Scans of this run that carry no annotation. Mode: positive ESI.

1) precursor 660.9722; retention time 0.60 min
322.887 (491), 380.890 (344), 388.875 (590), 552.698 (328), 582.131 (262), 613.712 (262), 660.975 (999)

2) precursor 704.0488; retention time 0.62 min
234.965 (73), 296.855 (96), 328.862 (135), 386.823 (86), 449.875 (53), 521.946 (82), 550.321 (66), 608.182 (56), 643.898 (69), 644.008 (999), 645.010 (228), 645.948 (129)

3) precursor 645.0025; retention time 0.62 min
218.924 (234), 244.871 (209), 284.826 (177), 410.796 (137), 437.963 (226), 533.993 (129), 643.390 (234), 645.006 (999)

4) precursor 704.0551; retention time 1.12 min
86.095 (41), 141.960 (39), 204.027 (69), 246.986 (51), 394.732 (56), 475.996 (58), 500.728 (41), 503.438 (45), 508.884 (43), 538.763 (54), 545.828 (36), 603.036 (47), 612.691 (43), 622.856 (51), 644.013 (999), 645.006 (197), 654.114 (64), 657.065 (39)

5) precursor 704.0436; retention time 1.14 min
336.905 (62), 382.864 (95), 440.852 (69), 455.831 (108), 477.795 (59), 480.874 (62), 524.986 (72), 530.897 (118), 532.692 (95), 587.732 (56), 602.020 (66), 602.625 (76), 603.027 (59), 607.538 (53), 622.024 (56), 626.111 (76), 644.012 (999), 645.019 (292), 687.276 (56), 687.699 (66)

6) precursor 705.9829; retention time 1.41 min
89.104 (90), 200.943 (90), 300.782 (55), 311.947 (87), 316.896 (71), 335.005 (80), 338.101 (58), 355.741 (87), 428.772 (55), 450.996 (64), 462.860 (71), 464.761 (74), 470.942 (90), 546.773 (55), 602.018 (74), 602.054 (77), 622.035 (90), 644.011 (999), 645.015 (161), 648.039 (55), 663.394 (67), 676.900 (58)

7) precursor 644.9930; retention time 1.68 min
163.043 (473), 297.813 (657), 341.240 (999), 513.009 (473), 560.019 (473), 582.811 (421), 587.042 (526), 590.088 (578), 622.759 (421), 627.011 (500)

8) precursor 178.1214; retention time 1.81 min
118.084 (52), 119.047 (142), 142.990 (67), 150.012 (137), 160.073 (92), 178.119 (999)

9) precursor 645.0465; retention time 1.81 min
161.016 (531), 352.978 (812), 441.111 (562), 461.150 (562), 464.800 (562), 472.762 (500), 482.819 (874), 499.928 (999), 504.853 (874), 522.940 (812), 546.889 (687), 565.894 (968), 573.759 (562), 622.006 (593), 637.966 (905), 641.518 (656)

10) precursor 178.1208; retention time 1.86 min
119.048 (200), 125.962 (59), 131.995 (77), 149.012 (54), 172.952 (40), 178.118 (999)

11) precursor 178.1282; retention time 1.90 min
75.053 (695), 91.053 (912), 119.048 (999), 128.958 (579), 131.001 (362), 149.017 (275), 167.000 (391)

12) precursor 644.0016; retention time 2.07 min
122.997 (32), 186.960 (31), 225.152 (45), 254.954 (52), 306.989 (65), 308.730 (34), 362.944 (35), 378.918 (26), 435.799 (28), 436.859 (35), 447.907 (35), 456.982 (35), 466.826 (34), 475.041 (28), 482.144 (35), 486.847 (34), 512.207 (25), 541.998 (35), 584.783 (42), 603.009 (45), 641.016 (117), 644.010 (999)

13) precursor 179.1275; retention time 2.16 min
91.052 (412), 119.046 (599), 121.063 (424), 149.008 (350), 170.025 (337), 172.949 (312), 179.126 (999)

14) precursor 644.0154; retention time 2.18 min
267.916 (35), 329.229 (35), 346.933 (48), 391.975 (60), 401.947 (35), 420.959 (40), 466.023 (44), 475.996 (66), 514.811 (51), 524.645 (46), 540.003 (48), 554.822 (48), 566.823 (38), 584.122 (49), 592.736 (37), 600.866 (42), 602.024 (35), 606.100 (49), 627.422 (35), 640.996 (130), 641.510 (55), 644.007 (999)

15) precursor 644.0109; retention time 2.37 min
318.100 (66), 351.111 (71), 371.959 (63), 436.526 (68), 456.783 (77), 496.854 (74), 528.389 (90), 530.949 (90), 541.911 (79), 553.923 (71), 556.771 (66), 562.009 (66), 563.029 (79), 596.536 (79), 597.907 (99), 602.088 (110), 607.037 (66), 622.027 (82), 623.819 (66), 641.012 (90), 641.507 (107), 644.011 (999)

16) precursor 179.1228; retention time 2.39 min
118.998 (237), 119.046 (999), 126.972 (474), 137.094 (325), 167.982 (437)

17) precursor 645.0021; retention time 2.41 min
128.000 (619), 288.889 (571), 321.203 (666), 337.989 (500), 340.226 (690), 380.937 (428), 393.807 (476), 402.782 (500), 409.823 (595), 429.868 (428), 440.775 (476), 459.838 (547), 465.756 (595), 469.999 (404), 477.653 (500), 500.009 (999), 563.000 (595), 584.037 (404), 590.911 (904), 604.967 (428), 629.113 (428)

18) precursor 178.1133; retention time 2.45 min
91.052 (179), 104.068 (172), 117.064 (139), 119.048 (999), 136.917 (192), 139.944 (185), 140.953 (146), 146.999 (238), 159.079 (112), 166.921 (159), 166.998 (139)

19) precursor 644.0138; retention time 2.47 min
149.946 (53), 211.032 (64), 254.109 (62), 319.206 (92), 321.205 (76), 332.948 (101), 372.914 (78), 413.005 (56), 442.936 (112), 451.852 (81), 476.968 (48), 519.676 (67), 526.909 (92), 534.992 (48), 540.021 (87), 545.416 (76), 562.009 (45), 578.818 (64), 581.987 (53), 589.097 (76), 641.006 (143), 644.011 (999)

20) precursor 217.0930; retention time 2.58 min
118.919 (999), 139.029 (531), 172.948 (687), 199.129 (625), 202.023 (843), 215.080 (625)

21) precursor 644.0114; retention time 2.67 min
174.981 (64), 298.957 (94), 310.972 (57), 312.803 (91), 366.849 (94), 372.069 (71), 402.885 (57), 439.974 (84), 451.958 (64), 463.775 (61), 464.696 (84), 512.735 (57), 525.812 (91), 528.167 (67), 595.037 (64), 597.498 (67), 598.122 (67), 598.548 (94), 603.034 (91), 633.947 (64), 640.997 (124), 644.010 (999)

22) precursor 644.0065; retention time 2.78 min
83.025 (76), 167.935 (101), 255.233 (80), 333.850 (114), 381.883 (104), 409.863 (101), 436.035 (83), 439.427 (87), 447.848 (62), 462.939 (80), 495.134 (55), 505.046 (76), 518.010 (66), 531.023 (69), 554.055 (101), 563.232 (66), 567.970 (66), 576.782 (59), 582.831 (55), 584.758 (73), 640.996 (76), 644.009 (999)

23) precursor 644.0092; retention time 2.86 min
83.020 (75), 169.129 (63), 222.842 (54), 285.033 (56), 318.905 (46), 331.947 (52), 358.910 (38), 384.995 (48), 389.253 (38), 404.934 (38), 454.037 (42), 466.170 (40), 508.040 (65), 525.895 (48), 549.238 (38), 578.475 (42), 584.026 (44), 621.960 (54), 641.011 (100), 641.849 (38), 641.967 (46), 644.011 (999)

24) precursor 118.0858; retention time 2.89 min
100.074 (47), 118.084 (999)

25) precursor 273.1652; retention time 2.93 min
149.070 (84), 186.880 (93), 194.014 (84), 195.095 (103), 201.114 (93), 271.185 (62), 273.165 (999)

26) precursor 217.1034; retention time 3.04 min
97.064 (92), 142.975 (59), 188.048 (69), 194.936 (148), 198.185 (82), 209.879 (82), 213.017 (53), 217.101 (999)

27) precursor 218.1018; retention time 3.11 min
98.976 (435), 121.063 (333), 172.950 (371), 191.091 (768), 194.115 (589), 206.055 (346), 215.001 (218), 218.104 (999)

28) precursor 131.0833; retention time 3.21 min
84.009 (54), 84.954 (87), 86.096 (389), 88.011 (64), 112.077 (114), 131.083 (999)

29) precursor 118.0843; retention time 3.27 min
76.996 (50), 115.503 (52), 118.085 (999)

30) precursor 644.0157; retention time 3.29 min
132.922 (70), 187.067 (76), 312.940 (108), 320.739 (105), 327.181 (111), 333.341 (152), 355.871 (95), 363.210 (111), 373.075 (92), 374.777 (57), 394.919 (70), 446.900 (60), 486.992 (76), 496.942 (57), 524.941 (60), 541.844 (60), 556.008 (120), 607.215 (57), 620.064 (57), 622.027 (73), 640.998 (70), 644.012 (999)

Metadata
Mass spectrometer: maXis
Study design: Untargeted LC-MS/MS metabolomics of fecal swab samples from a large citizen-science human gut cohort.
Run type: blank
Dataset: AmericanGut3K dataset
